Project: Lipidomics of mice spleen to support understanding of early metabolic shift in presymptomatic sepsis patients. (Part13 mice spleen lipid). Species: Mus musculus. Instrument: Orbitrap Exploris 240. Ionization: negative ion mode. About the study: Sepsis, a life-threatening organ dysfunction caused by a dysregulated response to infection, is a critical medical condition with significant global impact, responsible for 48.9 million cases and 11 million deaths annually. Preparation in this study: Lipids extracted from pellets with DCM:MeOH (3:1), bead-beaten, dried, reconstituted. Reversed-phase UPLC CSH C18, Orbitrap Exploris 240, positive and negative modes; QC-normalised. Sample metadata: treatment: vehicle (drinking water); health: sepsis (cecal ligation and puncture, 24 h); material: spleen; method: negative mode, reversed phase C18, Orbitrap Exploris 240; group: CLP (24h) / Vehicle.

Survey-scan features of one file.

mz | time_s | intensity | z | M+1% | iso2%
387.097 | 881 | 5.9e5 | 1 | 19 | -
1461.204 | 881 | 5.8e5 | - | - | -
203.087 | 881 | 5.2e5 | - | - | -
378.918 | 881 | 4.8e5 | - | - | -
310.931 | 881 | 4.7e5 | - | - | -
298.046 | 881 | 4.5e5 | - | - | -
1471.120 | 881 | 3.4e5 | 2 | 121 | -
1495.361 | 881 | 3.2e5 | 1 | 90 | 73
203.074 | 881 | 2.9e5 | - | - | -
1471.561 | 881 | 2.9e5 | - | - | -
952.234 | 881 | 2.5e5 | 1 | 77 | 64
226.966 | 881 | 2.5e5 | - | - | -
299.044 | 881 | 2.5e5 | - | - | -
951.234 | 881 | 2.4e5 | - | - | -
1247.303 | 881 | 2.1e5 | 1 | 106 | -
1473.120 | 881 | 2.1e5 | 1 | 61 | 40
1312.189 | 881 | 5.3e5 | 1 | 62 | 34
877.214 | 881 | 3.3e5 | 1 | 53 | 54
1223.131 | 881 | 3.1e5 | 1 | 58 | -
1249.307 | 881 | 3.0e5 | - | - | -
1235.148 | 881 | 3.0e5 | - | - | -
1482.343 | 881 | 2.7e5 | 1 | 130 | -
1239.143 | 881 | 1.9e5 | 1 | 61 | -
1493.348 | 881 | 1.6e5 | 1 | 82 | -
1237.148 | 882 | 3.5e5 | - | - | -
743.139 | 883 | 1.4e6 | 1 | 66 | 54
227.493 | 883 | 4.3e5 | - | - | -
1298.169 | 884 | 2.8e5 | 1 | 78 | 71
1375.245 | 884 | 2.5e5 | 1 | 90 | 75
1451.261 | 884 | 2.1e5 | 1 | 125 | -
1297.172 | 884 | 1.7e5 | - | - | -
1379.228 | 884 | 1.6e5 | - | - | -
1306.204 | 884 | 1.6e5 | - | - | -
1436.209 | 885 | 2.7e5 | - | - | -
1314.209 | 885 | 2.0e5 | - | - | -
1427.117 | 885 | 1.7e5 | - | - | -
1499.159 | 886 | 2.2e5 | - | - | -
219.845 | 886 | 1.8e5 | - | - | -
1433.212 | 886 | 1.6e5 | 1 | 128 | -
713.575 | 886 | 3.8e5 | 1 | 43 | -
1462.211 | 887 | 3.9e5 | - | - | -
784.404 | 887 | 2.4e5 | 1 | 54 | 97
1437.209 | 887 | 2.3e5 | - | - | -
794.432 | 887 | 2.0e5 | 1 | 36 | 60
1282.096 | 887 | 1.6e5 | - | - | -
1302.245 | 888 | 7.2e5 | 1 | 97 | 76
1173.289 | 888 | 4.1e5 | 1 | 112 | 109
1301.245 | 889 | 5.2e5 | - | - | -
1224.228 | 890 | 4.9e5 | 1 | 117 | 91
1223.227 | 890 | 3.8e5 | - | - | -
1097.201 | 890 | 1.2e6 | 1 | 102 | 103
1416.224 | 890 | 9.8e5 | 1 | 95 | 73
1286.194 | 890 | 5.2e5 | - | - | -
1414.224 | 890 | 5.0e5 | 1 | 116 | -
1312.208 | 890 | 4.9e5 | 1 | 67 | -
1405.326 | 890 | 4.8e5 | 1 | 123 | -
1426.249 | 890 | 4.7e5 | 1 | 71 | 53
1407.193 | 890 | 3.4e5 | 1 | 86 | 91
875.145 | 890 | 3.3e5 | 1 | 84 | 73
1424.252 | 890 | 3.0e5 | 1 | 101 | -
803.105 | 890 | 2.8e5 | 1 | 76 | 66
339.200 | 890 | 2.8e5 | 1 | 20 | -
1315.205 | 890 | 1.6e5 | 1 | 74 | -
1457.312 | 891 | 1.6e5 | 1 | 89 | -
1085.128 | 892 | 6.3e5 | - | - | -
1088.127 | 892 | 4.5e5 | 1 | 56 | -
1367.145 | 892 | 3.9e5 | 1 | 125 | -
1444.185 | 892 | 2.1e5 | 1 | 70 | -
1441.191 | 892 | 6.6e5 | 1 | 78 | -
1026.162 | 892 | 4.7e5 | 1 | 98 | 60
1488.286 | 892 | 2.9e5 | 1 | 103 | 92
1487.291 | 892 | 1.9e5 | - | - | -
1427.121 | 892 | 1.7e5 | - | - | -
297.047 | 893 | 1.4e6 | - | - | -
224.027 | 893 | 1.4e6 | 1 | 10 | 7
225.025 | 893 | 1.2e6 | - | - | -
240.058 | 893 | 3.3e5 | - | - | -
298.046 | 893 | 2.8e5 | - | - | -
241.056 | 893 | 2.6e5 | - | - | -
951.233 | 893 | 2.2e5 | 1 | 90 | 76
1025.250 | 893 | 2.0e5 | 1 | 79 | 66
299.044 | 893 | 1.9e5 | - | - | -
368.889 | 893 | 1.6e5 | - | - | -
1337.268 | 894 | 1.3e6 | 1 | 127 | -
684.606 | 894 | 8.3e5 | 1 | 42 | 34
1439.193 | 894 | 4.2e5 | 1 | 131 | -
711.625 | 895 | 4.2e5 | 1 | 42 | 10
1443.187 | 895 | 3.6e5 | - | - | -
762.622 | 896 | 1.6e5 | 1 | 37 | -
461.116 | 898 | 2.6e5 | 1 | 38 | 26
1304.243 | 898 | 2.4e5 | 1 | 72 | 36
1224.227 | 898 | 2.1e5 | - | - | -
1242.279 | 898 | 2.1e5 | 1 | 94 | 74
1252.238 | 898 | 2.0e5 | 1 | 68 | 48
1226.227 | 898 | 1.9e5 | 1 | 81 | -
1435.211 | 898 | 1.7e5 | - | - | -
1223.228 | 898 | 1.7e5 | - | - | -
1241.277 | 898 | 1.7e5 | - | - | -
219.845 | 898 | 1.6e5 | - | - | -
1372.197 | 900 | 2.5e5 | - | - | -
1380.226 | 900 | 2.1e5 | 1 | 112 | 95
1373.178 | 900 | 2.0e5 | 1 | 73 | -
743.139 | 904 | 7.8e5 | 1 | 72 | 57
313.078 | 904 | 1.2e6 | 1 | 22 | 13
224.027 | 904 | 9.4e5 | 1 | 9 | 6
297.047 | 904 | 8.2e5 | - | - | -
1277.301 | 904 | 3.1e5 | 1 | 118 | -
298.047 | 904 | 1.7e5 | - | - | -
696.651 | 904 | 1.7e5 | 1 | 57 | -
225.025 | 905 | 7.1e5 | - | - | -
240.059 | 905 | 2.3e5 | - | - | -
241.056 | 905 | 1.9e5 | - | - | -
1487.288 | 905 | 1.8e5 | - | - | -
1321.329 | 905 | 1.6e5 | 1 | 125 | -
1471.961 | 910 | 5.8e5 | 1 | 93 | -
1421.949 | 910 | 8.7e5 | 1 | 92 | 44
1443.932 | 910 | 2.6e5 | 1 | 81 | 52
261.892 | 912 | 1.7e5 | - | - | -
219.845 | 912 | 2.4e5 | - | - | -
1469.946 | 913 | 7.9e5 | 1 | 95 | -
723.478 | 914 | 1.9e5 | 2 | 65 | -
239.060 | 915 | 1.2e6 | - | - | -
313.078 | 915 | 7.8e5 | 1 | 24 | 12
224.027 | 915 | 6.6e5 | 1 | 7 | 7
225.025 | 915 | 5.2e5 | - | - | -
297.047 | 915 | 4.9e5 | - | - | -
1025.162 | 915 | 2.6e5 | 1 | 98 | 91
240.059 | 915 | 1.6e5 | - | - | -
1473.980 | 917 | 5.9e5 | 1 | 94 | 49
219.845 | 923 | 1.6e5 | - | - | -
1423.964 | 925 | 4.5e5 | 1 | 85 | 39
239.060 | 925 | 7.1e5 | - | - | -
313.078 | 925 | 4.5e5 | 1 | 22 | 13
224.027 | 925 | 3.7e5 | 1 | 10 | -
297.047 | 925 | 3.2e5 | - | - | -
225.025 | 925 | 2.8e5 | - | - | -
1471.962 | 927 | 4.7e5 | 1 | 93 | -
1475.995 | 929 | 6.7e5 | 1 | 87 | 43
219.845 | 931 | 1.7e5 | - | - | -
239.060 | 935 | 4.4e5 | - | - | -
313.078 | 935 | 3.0e5 | - | - | -
297.047 | 935 | 2.4e5 | - | - | -
224.027 | 935 | 2.3e5 | - | - | -
225.025 | 935 | 1.9e5 | - | - | -
1425.980 | 939 | 1.8e5 | 1 | 95 | 37
1451.995 | 940 | 7.1e5 | 1 | 88 | 44
1473.977 | 940 | 2.1e5 | 1 | 87 | -
219.845 | 941 | 1.7e5 | - | - | -
1478.011 | 942 | 3.9e5 | 1 | 84 | 44
223.028 | 944 | 9.3e5 | - | - | -
223.028 | 953 | 6.9e5 | - | - | -
1454.010 | 954 | 1.7e5 | 1 | 91 | 47
223.028 | 960 | 4.6e5 | - | - | -
1053.884 | 992 | 2.1e5 | 1 | 87 | 28
261.892 | 1150 | 2.2e5 | - | - | -
502.138 | 1154 | 1.6e5 | - | - | -
333.938 | 1215 | 2.3e5 | - | - | -
401.925 | 1232 | 1.7e5 | - | - | -
231.932 | 1255 | 2.1e5 | - | - | -
367.906 | 1257 | 2.4e5 | 1 | 18 | -
374.906 | 1257 | 2.4e5 | - | - | -
306.919 | 1258 | 3.9e5 | - | - | -
238.932 | 1258 | 3.4e5 | - | - | -
442.894 | 1258 | 2.4e5 | - | - | -
265.951 | 1258 | 2.0e5 | - | - | -
578.869 | 1259 | 3.0e5 | - | - | -
510.881 | 1259 | 2.7e5 | - | - | -
646.856 | 1259 | 2.6e5 | - | - | -
643.850 | 1260 | 2.4e5 | - | - | -
215.868 | 1260 | 2.1e5 | - | - | -
711.837 | 1260 | 2.1e5 | - | - | -
714.843 | 1260 | 1.9e5 | - | - | -
779.824 | 1260 | 1.7e5 | - | - | -
235.926 | 1261 | 9.1e5 | - | - | -
371.901 | 1261 | 5.7e5 | - | - | -
439.888 | 1261 | 3.8e5 | - | - | -
507.876 | 1261 | 2.9e5 | - | - | -
420.841 | 1261 | 2.1e5 | - | - | -
928.835 | 1261 | 2.0e5 | - | - | -
575.863 | 1261 | 2.0e5 | - | - | -
847.812 | 1261 | 1.8e5 | - | - | -
239.949 | 1261 | 1.7e5 | - | - | -
503.881 | 1261 | 1.7e5 | - | - | -
520.910 | 1261 | 1.3e6 | 1 | 12 | 4
656.885 | 1261 | 7.9e5 | 1 | 15 | 8
724.872 | 1261 | 5.7e5 | 1 | 14 | -
792.859 | 1261 | 4.6e5 | 1 | 13 | -
740.846 | 1261 | 3.8e5 | - | - | -
860.847 | 1261 | 2.9e5 | - | - | -
702.877 | 1261 | 2.8e5 | 1 | 24 | 24
343.994 | 1261 | 2.1e5 | - | - | -
990.804 | 1261 | 1.7e5 | - | - | -
452.922 | 1262 | 1.4e6 | 1 | 8 | 3
588.897 | 1262 | 1.3e6 | 1 | 9 | -
384.935 | 1262 | 1.2e6 | 1 | 7 | -
362.941 | 1262 | 1.2e6 | 1 | 19 | 14
202.079 | 1262 | 8.6e5 | 1 | 14 | -
582.880 | 1262 | 6.1e5 | 1 | 12 | 8
650.867 | 1262 | 5.0e5 | 1 | 15 | -
718.854 | 1262 | 4.6e5 | 1 | 22 | 14
672.859 | 1262 | 4.5e5 | - | - | -
604.871 | 1262 | 4.4e5 | - | - | -
536.884 | 1262 | 4.4e5 | - | - | -
566.903 | 1262 | 4.0e5 | 1 | 28 | 14
808.833 | 1262 | 4.0e5 | 1 | 26 | 19
430.928 | 1262 | 3.9e5 | 1 | 24 | 16
634.890 | 1262 | 3.5e5 | 1 | 28 | 22
468.896 | 1262 | 3.2e5 | - | - | -
854.828 | 1262 | 3.1e5 | 1 | 20 | -
203.087 | 1262 | 2.7e5 | - | - | -
922.816 | 1262 | 2.4e5 | - | - | -
770.865 | 1262 | 2.4e5 | 1 | 30 | 19
876.821 | 1262 | 2.3e5 | 1 | 34 | -
802.817 | 1262 | 2.0e5 | 1 | 23 | -
734.828 | 1262 | 2.0e5 | - | - | -
944.808 | 1262 | 1.9e5 | 1 | 27 | -
294.953 | 1263 | 7.6e5 | - | - | -
378.918 | 1263 | 7.2e5 | - | - | -
514.893 | 1263 | 5.5e5 | 1 | 8 | -
446.905 | 1263 | 4.3e5 | - | - | -
498.915 | 1263 | 3.3e5 | - | - | -
786.841 | 1263 | 3.1e5 | 1 | 28 | -
666.842 | 1263 | 1.7e5 | - | - | -
598.854 | 1263 | 1.7e5 | - | - | -
870.803 | 1263 | 1.6e5 | 1 | 42 | -
226.966 | 1263 | 9.0e5 | 1 | 13 | -
310.931 | 1263 | 4.0e5 | - | - | -
254.917 | 1263 | 1.7e5 | - | - | -
712.837 | 1264 | 1.7e5 | - | - | -
644.850 | 1266 | 1.7e5 | - | - | -
576.863 | 1269 | 1.9e5 | 1 | 13 | -
249.978 | 1270 | 9.2e5 | - | - | -
352.853 | 1270 | 3.3e5 | - | - | -
205.988 | 1270 | 1.6e5 | - | - | -
508.876 | 1272 | 2.3e5 | 1 | 10 | -
249.978 | 1276 | 9.9e5 | 1 | 6 | -
225.897 | 1276 | 7.0e5 | - | - | -
239.949 | 1276 | 6.9e5 | - | - | -
352.853 | 1276 | 3.0e5 | - | - | -
227.894 | 1276 | 2.4e5 | - | - | -
241.946 | 1276 | 2.1e5 | - | - | -
205.988 | 1276 | 1.7e5 | - | - | -
249.978 | 1308 | 5.6e5 | - | - | -
352.853 | 1308 | 2.1e5 | - | - | -
